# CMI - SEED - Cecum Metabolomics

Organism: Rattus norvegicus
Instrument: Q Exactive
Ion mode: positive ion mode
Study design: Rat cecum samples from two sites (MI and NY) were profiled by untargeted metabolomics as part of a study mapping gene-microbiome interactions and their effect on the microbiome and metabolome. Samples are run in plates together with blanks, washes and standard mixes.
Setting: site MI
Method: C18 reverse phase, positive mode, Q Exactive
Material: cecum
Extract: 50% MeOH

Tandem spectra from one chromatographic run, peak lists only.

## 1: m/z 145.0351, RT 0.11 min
1. 122.019,100
2. 84.960,21
3. 121.966,11
4. 97.008,7

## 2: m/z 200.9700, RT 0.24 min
1. 190.988,100
2. 200.973,27
3. 84.960,26
4. 162.994,22
5. 134.999,22
6. 172.978,14
7. 191.989,12
8. 153.009,11
9. 129.102,7
10. 102.970,5
11. 72.081,5
12. 141.102,5
13. 116.988,4

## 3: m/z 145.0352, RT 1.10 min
1. 122.019,100
2. 84.960,14
3. 118.065,10
4. 121.966,9
5. 97.008,9

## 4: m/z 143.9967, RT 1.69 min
1. 84.960,100
2. 122.019,47
3. 120.023,46
4. 102.970,19
5. 97.007,17
6. 121.966,7

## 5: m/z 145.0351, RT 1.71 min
1. 122.019,100
2. 84.960,22
3. 121.966,12
4. 97.007,8

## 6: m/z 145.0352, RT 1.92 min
1. 122.019,100
2. 84.960,21
3. 121.966,18
4. 97.008,7

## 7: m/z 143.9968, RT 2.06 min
1. 84.960,100
2. 122.019,60
3. 120.024,48
4. 121.966,16
5. 97.007,14
6. 102.970,13
7. 78.997,4

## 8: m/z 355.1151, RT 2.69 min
1. 355.116,100
2. 196.145,10
3. 86.096,9
4. 70.066,7
5. 83.060,7
6. 350.957,6
7. 81.956,6
8. 264.311,6
9. 102.933,6
10. 72.005,5
11. 52.916,5

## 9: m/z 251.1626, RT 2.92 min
1. 251.162,100
2. 150.128,25
3. 181.161,7
4. 55.055,6
5. 202.091,6
6. 83.995,5

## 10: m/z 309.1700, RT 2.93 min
1. 309.168,100
2. 140.919,5

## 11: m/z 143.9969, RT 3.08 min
1. 84.960,100
2. 122.019,95
3. 120.024,72
4. 121.966,32
5. 97.008,24
6. 102.970,18
7. 78.997,4
8. 102.013,4

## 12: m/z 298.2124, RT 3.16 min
1. 298.212,100
2. 156.113,44
3. 84.056,10
4. 94.130,4

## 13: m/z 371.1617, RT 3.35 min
1. 371.160,100
2. 241.098,7
3. 333.157,5
4. 333.120,4
5. 209.910,4
6. 179.831,4

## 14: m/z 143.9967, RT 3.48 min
1. 122.019,100
2. 84.960,99
3. 120.023,82
4. 121.966,43
5. 97.008,21
6. 102.970,12
7. 79.018,12
8. 102.013,10
9. 62.929,9
10. 128.062,5
11. 78.997,5

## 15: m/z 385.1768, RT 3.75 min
1. 385.179,100
2. 334.189,9
3. 150.197,7
4. 165.836,7
5. 68.971,5

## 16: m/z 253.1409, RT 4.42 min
1. 253.141,100
2. 111.080,6
3. 69.879,6

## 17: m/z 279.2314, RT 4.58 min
1. 81.070,100
2. 279.234,75
3. 95.085,70
4. 67.055,65
5. 109.101,33
6. 137.132,24
7. 93.070,16
8. 107.086,12
9. 261.222,12
10. 69.070,11
11. 85.101,11
12. 149.132,10
13. 133.101,10
14. 123.117,10

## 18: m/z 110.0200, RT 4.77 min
1. 87.004,100
2. 77.999,13
3. 67.055,12
4. 96.009,10
5. 72.937,5

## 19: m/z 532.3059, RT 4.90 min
1. 532.306,100
2. 176.174,4
3. 299.741,4

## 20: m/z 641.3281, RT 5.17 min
1. 224.066,100
2. 337.149,73
3. 212.066,36
4. 315.168,14
5. 349.150,14
6. 224.087,5
7. 338.152,4

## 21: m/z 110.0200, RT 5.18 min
1. 87.004,100
2. 77.999,16
3. 67.055,8
4. 96.009,6

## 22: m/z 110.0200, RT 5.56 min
1. 87.004,100
2. 77.999,16
3. 96.009,9
4. 67.055,5

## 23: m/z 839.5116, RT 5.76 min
1. 411.198,100
2. 429.208,78
3. 409.180,17
4. 412.203,14
5. 427.195,12
6. 430.213,9

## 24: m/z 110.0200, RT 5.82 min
1. 87.004,100
2. 77.999,15
3. 96.009,8
4. 67.055,7

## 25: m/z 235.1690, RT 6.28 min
1. 235.168,100
2. 179.107,30
3. 57.070,22
4. 189.163,3
5. 115.026,3
6. 95.085,2
7. 117.047,2

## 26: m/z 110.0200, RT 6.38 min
1. 87.004,100
2. 77.999,15
3. 96.009,12
4. 67.055,6

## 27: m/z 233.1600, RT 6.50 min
1. 187.148,100
2. 174.127,79
3. 148.112,67
4. 216.150,49
5. 190.158,48
6. 226.829,43
7. 94.007,41

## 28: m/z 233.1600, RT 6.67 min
1. 148.111,100
2. 174.128,51
3. 215.183,29

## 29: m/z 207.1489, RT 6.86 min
1. 84.960,100
2. 207.149,74
3. 115.964,57
4. 143.997,34
5. 148.112,19
6. 125.986,17
7. 102.970,14
8. 133.975,14
9. 149.060,7
10. 108.080,5
11. 184.002,5

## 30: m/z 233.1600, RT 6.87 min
1. 174.128,100
2. 148.112,91
3. 163.803,21
4. 85.103,20

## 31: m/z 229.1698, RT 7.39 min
1. 229.170,100
2. 228.232,16
3. 228.175,6
4. 229.235,4

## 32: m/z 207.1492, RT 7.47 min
1. 115.964,100
2. 207.149,79
3. 84.960,49
4. 148.112,32
5. 133.975,17
6. 143.997,16
7. 165.114,6
8. 184.002,6
9. 125.986,5
10. 149.060,5

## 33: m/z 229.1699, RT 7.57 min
1. 229.170,100
2. 72.102,2

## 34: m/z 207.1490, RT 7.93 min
1. 115.964,100
2. 207.149,67
3. 133.975,25
4. 84.960,15
5. 148.112,14
6. 184.001,7
7. 116.972,5
8. 165.991,4

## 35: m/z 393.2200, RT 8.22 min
1. 329.176,100
2. 347.188,34
3. 309.151,26
4. 307.135,18
5. 311.167,10
6. 327.163,9
7. 363.264,5
8. 182.096,5

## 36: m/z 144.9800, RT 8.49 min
1. 121.966,100
2. 62.929,19
3. 103.955,15

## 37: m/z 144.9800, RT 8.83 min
1. 121.966,100
2. 62.929,21
3. 103.956,15

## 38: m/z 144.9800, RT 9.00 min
1. 121.966,100
2. 62.929,18
3. 103.955,13
4. 120.965,4

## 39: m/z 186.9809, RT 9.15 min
1. 88.022,100
2. 122.964,87
3. 145.980,17
4. 154.955,9
5. 111.120,8

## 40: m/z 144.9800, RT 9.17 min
1. 121.966,100
2. 62.929,19
3. 103.956,15

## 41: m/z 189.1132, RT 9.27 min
1. 189.115,100
2. 148.087,14
3. 149.024,12
4. 107.061,11
5. 172.087,9
6. 138.104,5

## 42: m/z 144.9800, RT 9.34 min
1. 121.966,100
2. 62.929,21
3. 103.956,14

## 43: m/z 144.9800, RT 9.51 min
1. 121.966,100
2. 62.929,19
3. 103.955,13
4. 144.982,4

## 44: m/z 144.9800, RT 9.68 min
1. 121.966,100
2. 62.929,20
3. 103.956,16
4. 120.965,5

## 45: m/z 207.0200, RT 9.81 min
1. 115.964,100
2. 133.975,26
3. 184.002,14
4. 165.991,9

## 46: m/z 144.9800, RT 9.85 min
1. 121.966,100
2. 62.929,21
3. 103.955,11
4. 144.982,5

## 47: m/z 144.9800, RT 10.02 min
1. 121.966,100
2. 62.929,19
3. 103.956,14

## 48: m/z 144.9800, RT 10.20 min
1. 121.966,100
2. 62.929,19
3. 103.956,13

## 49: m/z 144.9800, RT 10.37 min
1. 121.966,100
2. 62.929,17
3. 103.955,11
4. 144.983,6

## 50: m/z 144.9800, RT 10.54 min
1. 121.966,100
2. 62.929,22
3. 103.956,11

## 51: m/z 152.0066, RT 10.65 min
1. 88.004,100
2. 97.009,28
3. 89.002,13
4. 115.964,13
5. 71.044,10

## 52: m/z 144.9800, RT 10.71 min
1. 121.966,100
2. 62.929,21
3. 103.956,14

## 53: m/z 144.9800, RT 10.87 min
1. 121.966,100
2. 62.929,20
3. 103.955,13

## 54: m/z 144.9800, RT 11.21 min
1. 121.966,100
2. 62.929,23
3. 103.956,14

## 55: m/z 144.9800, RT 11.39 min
1. 121.966,100
2. 62.929,21
3. 103.955,13

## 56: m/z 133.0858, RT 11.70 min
1. 89.060,100
2. 89.002,34
3. 98.007,7
4. 105.070,7
